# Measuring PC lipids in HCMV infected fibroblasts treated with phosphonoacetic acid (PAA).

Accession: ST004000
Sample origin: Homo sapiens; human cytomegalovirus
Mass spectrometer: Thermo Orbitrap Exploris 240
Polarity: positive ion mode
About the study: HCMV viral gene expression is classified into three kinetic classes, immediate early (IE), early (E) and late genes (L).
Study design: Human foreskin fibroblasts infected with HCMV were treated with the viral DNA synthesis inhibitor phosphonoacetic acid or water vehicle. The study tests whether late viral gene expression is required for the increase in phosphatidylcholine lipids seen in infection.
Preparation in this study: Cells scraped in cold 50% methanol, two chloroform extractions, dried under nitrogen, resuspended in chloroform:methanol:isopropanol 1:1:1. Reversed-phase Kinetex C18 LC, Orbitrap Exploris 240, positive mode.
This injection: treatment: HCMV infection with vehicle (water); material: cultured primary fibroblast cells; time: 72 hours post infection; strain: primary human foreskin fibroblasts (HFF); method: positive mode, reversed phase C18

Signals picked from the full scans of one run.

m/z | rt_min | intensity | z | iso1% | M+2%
596.6086 | 20.60 | 7.9e4 | - | - | -
561.4343 | 20.60 | 7.2e4 | - | - | -
574.4463 | 20.61 | 7.9e4 | - | - | -
515.4244 | 20.61 | 7.3e4 | - | - | -
211.1936 | 20.63 | 7.9e4 | - | - | -
733.4512 | 20.63 | 7.1e4 | - | - | -
489.3129 | 20.64 | 8.9e4 | - | - | -
862.6466 | 20.64 | 8.9e4 | - | - | -
707.4907 | 20.64 | 7.3e4 | - | - | -
520.4359 | 20.64 | 7.2e4 | - | - | -
712.4858 | 20.66 | 8.0e4 | - | - | -
491.3927 | 20.66 | 6.9e4 | - | - | -
467.3824 | 20.68 | 8.3e4 | - | - | -
213.2042 | 20.68 | 7.2e4 | - | - | -
700.2538 | 20.71 | 7.1e4 | - | - | -
719.4363 | 20.72 | 1.0e5 | - | - | -
221.1172 | 20.72 | 6.5e4 | - | - | -
547.4184 | 20.74 | 8.7e4 | - | - | -
610.6245 | 20.74 | 6.8e4 | - | - | -
780.5677 | 20.77 | 8.7e4 | - | - | -
570.4571 | 20.79 | 1.0e5 | - | - | -
556.4416 | 20.79 | 9.3e4 | - | - | -
238.1026 | 20.79 | 8.9e4 | - | - | -
300.0721 | 20.79 | 8.8e4 | - | - | -
379.0139 | 20.79 | 6.5e4 | - | - | -
238.1671 | 20.80 | 6.7e4 | - | - | -
590.4331 | 20.82 | 2.3e5 | - | - | -
738.5498 | 20.82 | 1.2e5 | - | - | -
691.4050 | 20.82 | 8.5e4 | - | - | -
724.5340 | 20.82 | 7.3e4 | - | - | -
575.1748 | 20.82 | 7.2e4 | - | - | -
600.4673 | 20.84 | 7.8e4 | - | - | -
908.2584 | 20.85 | 8.8e4 | - | - | -
680.7029 | 20.88 | 9.3e4 | - | - | -
496.4198 | 20.90 | 8.2e4 | - | - | -
468.3891 | 20.92 | 9.7e4 | - | - | -
556.2548 | 20.92 | 8.0e4 | - | - | -
431.2376 | 20.92 | 6.9e4 | - | - | -
862.6475 | 20.95 | 1.2e5 | - | - | -
206.1903 | 20.95 | 1.0e5 | - | - | -
694.7183 | 20.95 | 9.9e4 | - | - | -
476.3734 | 20.95 | 7.7e4 | - | - | -
207.1856 | 20.96 | 1.1e5 | - | - | -
237.1961 | 20.96 | 9.2e4 | - | - | -
558.4512 | 21.00 | 9.1e4 | - | - | -
533.4026 | 21.03 | 7.2e4 | - | - | -
352.8976 | 21.04 | 7.3e4 | - | - | -
536.1648 | 21.04 | 6.7e4 | - | - | -
249.1849 | 21.06 | 8.2e4 | - | - | -
362.9261 | 21.06 | 7.7e4 | - | - | -
262.1518 | 21.06 | 6.6e4 | - | - | -
208.2060 | 21.08 | 7.8e4 | - | - | -
584.4731 | 21.08 | 6.7e4 | - | - | -
712.4863 | 21.09 | 9.8e4 | - | - | -
592.4575 | 21.09 | 6.5e4 | - | - | -
515.8911 | 21.11 | 7.7e4 | - | - | -
237.1960 | 21.11 | 7.2e4 | - | - | -
470.8115 | 21.13 | 1.8e5 | - | - | -
719.4360 | 21.13 | 1.1e5 | - | - | -
240.2322 | 21.14 | 8.4e4 | - | - | -
230.2112 | 21.14 | 6.6e4 | - | - | -
241.2219 | 21.14 | 6.5e4 | - | - | -
531.8527 | 21.16 | 1.1e5 | - | - | -
626.2819 | 21.16 | 9.6e4 | - | - | -
306.2904 | 21.16 | 9.6e4 | - | - | -
641.8870 | 21.16 | 6.9e4 | - | - | -
295.9565 | 21.21 | 7.7e4 | - | - | -
556.2547 | 21.22 | 9.6e4 | - | - | -
279.0933 | 21.24 | 1.9e5 | - | - | -
737.5460 | 21.25 | 2.7e5 | - | - | -
705.4203 | 21.25 | 1.1e5 | - | - | -
762.2192 | 21.25 | 1.1e5 | - | - | -
575.1747 | 21.25 | 8.6e4 | - | - | -
300.0722 | 21.27 | 8.7e4 | - | - | -
908.2587 | 21.30 | 8.6e4 | - | - | -
520.4358 | 21.32 | 9.3e4 | - | - | -
492.1661 | 21.32 | 7.1e4 | - | - | -
589.7595 | 21.33 | 8.9e4 | - | - | -
581.8299 | 21.33 | 8.4e4 | - | - | -
574.4464 | 21.33 | 7.3e4 | - | - | -
804.6043 | 21.33 | 7.0e4 | - | - | -
453.7849 | 21.35 | 1.4e5 | - | - | -
561.4342 | 21.35 | 8.3e4 | - | - | -
438.3785 | 21.35 | 7.5e4 | - | - | -
862.6476 | 21.35 | 6.9e4 | - | - | -
471.7956 | 21.37 | 1.3e5 | - | - | -
298.2113 | 21.38 | 8.3e4 | - | - | -
384.3471 | 21.38 | 7.7e4 | - | - | -
778.5892 | 21.40 | 1.0e5 | - | - | -
533.4032 | 21.40 | 8.4e4 | - | - | -
544.1378 | 21.40 | 7.8e4 | - | - | -
234.1852 | 21.40 | 6.9e4 | - | - | -
468.3890 | 21.40 | 6.9e4 | - | - | -
211.1935 | 21.43 | 8.1e4 | - | - | -
303.2253 | 21.45 | 4.0e5 | - | - | -
611.1847 | 21.45 | 1.2e5 | - | - | -
533.4391 | 21.45 | 9.0e4 | - | - | -
614.4834 | 21.45 | 7.0e4 | - | - | -
408.7875 | 21.46 | 1.1e5 | - | - | -
476.3734 | 21.46 | 7.3e4 | - | - | -
